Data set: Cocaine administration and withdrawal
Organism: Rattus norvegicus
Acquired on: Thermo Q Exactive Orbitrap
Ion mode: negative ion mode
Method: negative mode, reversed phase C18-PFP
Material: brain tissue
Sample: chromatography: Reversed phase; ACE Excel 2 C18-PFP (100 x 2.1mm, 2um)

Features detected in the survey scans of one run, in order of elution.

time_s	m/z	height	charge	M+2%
188	959.6	5.4e3	-	-
189	326.0	1.4e4	1	-
189	319.1	5.5e3	-	-
189	858.6	3.6e4	1	-
189	995.2	5.8e3	1	-
190	870.3	8.5e3	-	-
191	223.1	6.8e3	-	-
191	431.2	1.2e4	-	-
191	605.2	1.0e4	1	-
191	583.1	5.7e3	-	-
192	879.5	9.7e3	-	-
192	880.2	9.2e3	1	-
192	907.8	7.6e3	1	-
192	891.7	5.6e3	-	-
192	890.7	5.5e3	-	-
193	158.1	9.5e3	-	-
193	739.8	8.5e3	1	-
193	974.4	1.2e4	-	-
193	285.2	9.9e3	-	-
193	756.4	9.1e3	1	-
193	988.2	8.4e3	1	-
194	946.5	1.6e4	1	-
194	974.9	1.5e4	1	-
194	815.8	6.9e3	-	-
194	939.0	6.3e3	1	-
194	878.3	5.8e3	-	-
194	391.2	5.7e3	-	-
194	867.3	1.6e4	1	-
194	488.2	1.0e4	1	21
194	376.1	5.4e3	1	-
195	320.1	1.0e4	-	-
195	458.2	6.5e3	-	-
195	403.3	7.6e3	1	-
196	359.2	1.2e4	-	-
196	675.1	1.1e4	1	23
196	941.4	6.9e3	-	-
196	932.3	6.4e3	-	-
196	205.1	5.2e3	-	-
197	801.1	3.0e4	1	-
197	914.2	5.5e3	-	-
197	812.3	8.4e3	-	-
197	390.2	8.1e3	-	-
197	944.6	6.2e3	-	-
197	341.1	5.4e3	-	-
197	931.4	5.3e3	-	-
198	197.0	9.6e3	-	-
198	322.2	7.8e3	-	-
199	333.2	8.1e3	1	-
199	784.4	6.8e3	-	-
199	821.2	5.8e3	-	-
199	955.0	5.5e3	-	-
199	476.2	1.5e4	1	-
199	243.2	9.6e3	-	-
199	943.7	8.2e3	-	-
199	240.1	6.1e3	-	-
200	390.1	9.0e3	-	-
200	936.1	6.0e3	-	-
200	780.6	6.0e3	-	-
200	924.0	5.7e3	-	-
200	893.4	6.2e3	1	-
200	942.3	6.1e3	-	-
201	862.2	1.4e4	1	-
201	931.8	9.5e3	-	-
201	836.2	5.6e3	-	-
201	304.2	1.9e4	1	14
201	405.3	9.6e3	1	-
201	946.4	8.7e3	-	-
201	720.0	8.3e3	-	-
201	719.0	6.4e3	-	-
201	372.3	6.4e3	-	-
201	995.1	5.6e3	1	-
201	900.0	5.4e3	-	-
202	350.2	3.3e4	1	11
202	867.4	8.2e3	1	-
202	553.0	6.6e3	1	-
202	493.4	6.3e3	-	-
202	868.9	8.7e3	-	-
202	896.1	7.1e3	-	-
202	359.3	6.6e3	-	-
202	689.0	5.7e3	-	-
203	292.1	2.0e4	1	15
203	431.2	2.6e4	1	-
203	190.0	1.9e4	1	-
203	796.7	1.6e4	-	-
203	460.2	1.3e4	-	-
203	597.5	7.3e3	-	-
203	215.1	5.7e3	-	-
204	916.0	1.0e4	-	-
204	929.6	1.0e4	-	-
204	252.1	5.8e3	-	-
204	930.5	1.2e4	1	-
204	322.2	1.2e4	1	-
204	605.1	1.2e4	-	-
204	957.3	8.9e3	1	-
204	606.1	8.2e3	1	-
205	966.0	1.2e4	-	-
205	488.3	8.0e3	-	-
205	998.5	5.4e3	1	-
205	946.2	2.9e4	1	-
205	966.3	2.2e4	1	-
205	932.1	1.5e4	1	-
205	979.1	6.7e3	-	-
206	281.2	2.0e4	1	-
206	752.4	1.5e4	1	-
206	787.7	1.2e4	1	-
206	393.2	5.6e3	1	-
206	783.1	9.0e3	-	-
207	255.2	1.7e4	-	-
207	774.1	1.6e4	-	-
207	324.2	1.6e4	1	-
207	634.6	1.9e4	1	-
207	939.1	1.8e4	-	-
207	810.1	1.1e4	1	-
207	978.5	9.2e3	1	-
207	840.2	8.7e3	-	-
207	917.5	6.5e3	-	-
207	818.4	6.0e3	-	-
208	936.8	3.6e4	-	-
208	861.7	2.2e4	-	-
208	993.8	1.6e4	1	-
208	995.8	1.6e4	1	-
208	905.7	1.2e4	-	-
208	948.1	1.2e4	-	-
208	963.2	8.8e3	-	-
208	381.3	8.4e3	-	-
208	862.4	7.0e3	-	-
208	831.6	6.3e3	-	-
208	990.4	6.2e3	-	-
208	962.2	6.1e3	-	-
208	866.3	5.9e3	-	-
208	659.8	1.6e4	-	-
208	906.3	1.3e4	1	-
208	925.4	1.3e4	1	-
208	809.4	7.1e3	-	-
208	867.1	7.0e3	-	-
208	882.3	6.0e3	1	-
208	433.2	5.4e3	-	-
209	961.6	7.0e3	-	-
209	853.7	6.1e3	-	-
209	792.0	1.4e4	-	-
209	386.4	8.5e3	-	-
209	477.3	5.3e3	1	-
209	708.5	1.4e4	1	-
209	594.0	6.8e3	-	-
209	792.7	6.1e3	-	-
209	350.2	6.1e3	-	-
210	238.9	8.9e3	1	-
210	328.4	7.1e3	-	-
210	334.3	6.7e3	1	-
210	738.9	6.3e3	1	-
210	801.7	1.1e4	-	-
210	323.2	7.7e3	-	-
211	798.7	1.8e4	-	-
211	195.1	1.1e4	-	-
211	759.1	8.4e3	-	-
211	679.6	3.7e4	-	-
211	375.1	1.1e4	-	-
212	723.2	3.4e4	-	-
212	964.7	2.4e4	-	-
212	578.4	1.9e4	-	-
212	207.1	1.9e4	1	-
212	415.3	1.6e4	1	20
212	680.2	1.1e4	-	-
212	872.7	1.9e4	-	-
212	709.3	1.0e4	1	-
212	654.4	7.0e3	-	-
212	873.4	6.9e3	-	-
213	619.1	2.8e4	-	-
213	377.2	7.7e3	1	-
213	995.8	7.6e3	-	-
213	360.2	6.7e3	-	-
213	370.3	6.5e3	-	-
213	921.7	5.4e3	-	-
213	431.3	5.3e3	-	-
213	900.9	7.4e3	-	-
213	650.4	5.2e3	-	-
214	344.2	6.5e3	-	-
214	375.1	1.2e4	1	-
214	872.4	7.1e3	-	-
215	598.3	3.6e4	-	-
215	997.8	3.0e4	-	-
215	755.9	9.8e3	-	-
215	997.2	5.6e3	-	-
215	892.2	1.4e4	1	-
215	998.3	1.1e4	-	-
215	903.1	9.4e3	-	-
215	903.7	6.5e3	-	-
215	372.2	6.5e3	-	-
216	527.1	3.0e4	1	5
216	487.4	2.0e4	1	-
216	489.5	6.2e3	-	-
216	996.7	5.9e3	-	-
216	473.4	8.7e3	1	-
217	345.2	5.7e3	-	-
217	857.6	2.1e4	-	-
217	457.2	1.5e4	1	-
217	885.6	9.3e3	1	-
217	868.6	6.4e3	-	-
218	794.4	9.3e3	-	-
218	795.2	8.2e3	-	-
218	865.3	7.6e3	1	-
218	738.0	7.9e3	1	-
218	900.4	7.2e3	-	-
218	935.5	7.1e3	1	-
219	794.8	1.9e4	1	-
219	428.3	1.2e4	1	-
219	816.4	9.6e3	-	-
219	806.5	7.9e3	-	-
219	777.4	5.3e3	-	-
219	796.4	7.4e3	-	-
219	568.5	6.5e3	-	-
220	410.3	3.5e4	1	-
220	271.0	1.4e4	1	-
220	934.7	1.4e4	-	-
220	806.1	1.0e4	-	-
220	984.4	9.5e3	-	-
220	227.1	6.0e3	-	-
220	676.7	6.0e3	-	-
220	898.5	1.7e4	1	-
220	985.2	1.5e4	1	-
220	336.2	1.1e4	1	-
220	828.4	1.1e4	1	-
220	942.7	9.5e3	-	-
220	965.9	6.8e3	-	-
221	856.9	2.5e4	-	-
221	903.5	1.5e4	1	-
221	955.3	9.8e3	1	-
221	826.3	7.3e3	-	-
221	656.3	5.7e3	1	-
221	915.8	2.4e4	1	-
221	143.1	2.0e4	-	-
221	944.9	1.1e4	1	-
221	408.3	9.1e3	-	-
221	680.0	7.2e3	-	-
221	916.6	6.9e3	-	-
222	197.1	1.4e4	-	-
222	405.3	9.7e3	-	-
222	669.2	8.2e3	1	-
222	728.6	6.9e3	-	-
222	479.0	6.4e3	-	-
222	933.7	2.3e4	-	-
222	802.6	1.3e4	-	-
222	830.8	9.9e3	1	-
222	729.3	5.8e3	-	-
223	961.6	8.5e3	-	-
223	896.6	6.6e3	-	-
223	486.3	5.4e3	-	-
223	853.2	2.9e4	1	-
223	682.5	1.1e4	1	-
223	777.4	1.0e4	-	-
223	969.2	7.9e3	1	-
223	430.4	7.3e3	-	-
223	896.0	6.8e3	-	-
223	926.2	6.5e3	-	-
223	358.1	6.4e3	-	-
223	694.5	5.6e3	-	-
223	375.2	5.4e3	-	-
224	726.8	1.3e4	-	-
224	745.1	5.5e3	-	-
224	720.6	5.4e3	-	-
224	705.3	1.8e4	-	-
224	621.8	7.4e3	-	-
224	858.2	7.0e3	1	-
224	778.1	6.9e3	-	-
224	463.4	6.3e3	-	-
225	905.3	1.1e4	1	-
225	128.2	5.3e3	-	-
225	997.8	2.7e4	1	-
225	241.2	1.5e4	1	-
225	905.1	1.1e4	1	-
225	938.7	5.4e3	-	-
225	644.8	5.3e3	-	-
226	806.7	5.2e3	-	-
226	751.6	2.5e4	1	-
226	601.1	1.7e4	-	-
226	341.2	6.2e3	-	-
227	802.4	3.7e4	-	-
227	641.8	3.0e4	1	-
227	250.8	7.3e3	-	-
227	821.4	6.1e3	-	-
227	956.9	5.8e3	-	-
227	502.3	8.1e3	1	19
227	747.2	5.3e3	-	-
228	973.8	2.5e4	1	7
228	198.2	1.2e4	-	-
228	330.3	7.3e3	1	-
228	328.3	5.5e3	-	-
228	873.8	5.4e3	-	-
228	780.2	1.2e4	1	-
229	820.1	1.6e4	-	-
229	589.4	7.1e3	-	-
229	994.4	6.4e3	-	-
229	969.2	9.8e3	-	-
229	491.8	5.4e3	-	-
230	770.7	1.0e4	-	-
230	228.2	6.4e3	-	-
230	281.2	1.7e4	1	-
230	666.4	1.5e4	-	-
231	532.4	1.7e4	1	-
231	657.3	8.3e3	1	-
231	348.3	5.8e3	-	-
231	988.3	2.1e4	-	-
231	698.3	2.0e4	1	-
231	987.4	1.6e4	-	-
231	558.5	1.1e4	-	-
231	601.4	1.1e4	-	-
231	494.2	1.1e4	1	-
231	931.3	8.2e3	1	-
231	249.1	6.9e3	-	-
232	987.8	3.5e4	1	-
232	364.2	3.2e4	1	5
232	363.2	1.3e4	-	-
232	566.4	6.2e3	1	-
232	708.3	2.0e4	1	-
232	998.7	1.8e4	1	-
232	944.6	9.4e3	1	-
232	860.4	5.5e3	-	-
233	599.1	2.5e4	-	-
233	346.1	1.8e4	1	-
233	744.8	1.4e4	-	-
233	761.8	1.4e4	-	-
233	570.4	6.4e3	1	28
233	477.4	3.0e4	1	-
233	762.6	2.2e4	1	-
233	993.3	7.1e3	-	-
233	499.3	6.9e3	1	-
233	238.3	6.8e3	-	-
233	740.3	5.3e3	-	-
233	792.9	5.3e3	-	-
234	650.6	2.4e4	1	-
234	430.3	1.7e4	1	-
234	609.7	1.2e4	-	-
234	513.3	5.8e3	-	-
234	813.3	1.8e4	-	-
234	411.3	9.2e3	-	-
235	250.7	2.4e4	-	-
235	636.5	2.0e4	-	-
235	885.2	2.0e4	1	-
235	309.2	6.9e3	-	-
235	150.0	6.1e3	-	-
235	269.1	3.2e4	1	-
235	373.3	1.5e4	1	-
235	517.9	9.5e3	1	-
235	809.5	6.5e3	-	-
235	483.3	6.0e3	-	-
235	228.2	5.8e3	-	-
236	692.5	9.3e3	1	-
236	639.5	5.9e3	1	-
236	782.0	5.9e3	-	-
236	586.1	8.3e3	-	-
237	853.3	7.8e3	-	-
237	980.6	1.4e4	-	-
237	637.0	8.9e3	-	-
237	411.3	8.8e3	-	-
238	787.3	2.4e4	-	-
238	629.7	2.4e4	-	-
238	731.1	2.3e4	1	-
238	980.8	2.1e4	-	-
238	981.5	1.9e4	-	-
238	265.2	1.2e4	1	-
238	907.3	1.2e4	-	-
238	584.7	8.6e3	-	-
238	992.3	6.3e3	-	-
238	849.5	6.0e3	-	-
238	838.0	2.7e4	-	-
238	974.9	2.2e4	1	-
238	834.2	1.8e4	-	-
238	469.3	6.6e3	-	-
239	274.2	1.7e4	1	-
239	242.2	1.6e4	-	-
239	671.0	1.3e4	-	-
239	838.6	1.0e4	-	-
239	896.1	7.7e3	-	-
239	896.7	5.5e3	1	-
240	444.3	1.8e4	1	-
240	298.2	1.1e4	-	-
240	356.5	6.4e3	-	-
240	783.5	6.2e3	-	-
240	834.9	7.9e3	-	-
240	350.2	6.5e3	-	-
241	862.8	1.6e4	-	-
241	228.4	7.4e3	-	-
241	647.0	6.6e3	-	-
241	973.8	6.5e3	-	-
241	850.2	6.4e3	-	-
241	883.6	9.1e3	1	-
242	766.3	3.3e4	-	-
242	930.5	3.1e4	1	-
242	697.7	1.7e4	-	-
242	574.5	1.6e4	-	-
242	392.4	9.8e3	1	-
242	940.4	9.7e3	1	-
242	415.3	7.2e3	1	-
242	282.1	6.3e3	-	-
242	313.1	6.1e3	-	-
242	698.3	1.3e4	-	-
242	806.8	8.0e3	1	-
242	730.4	6.4e3	-	-
242	510.2	6.3e3	-	-
243	332.2	2.7e4	1	22
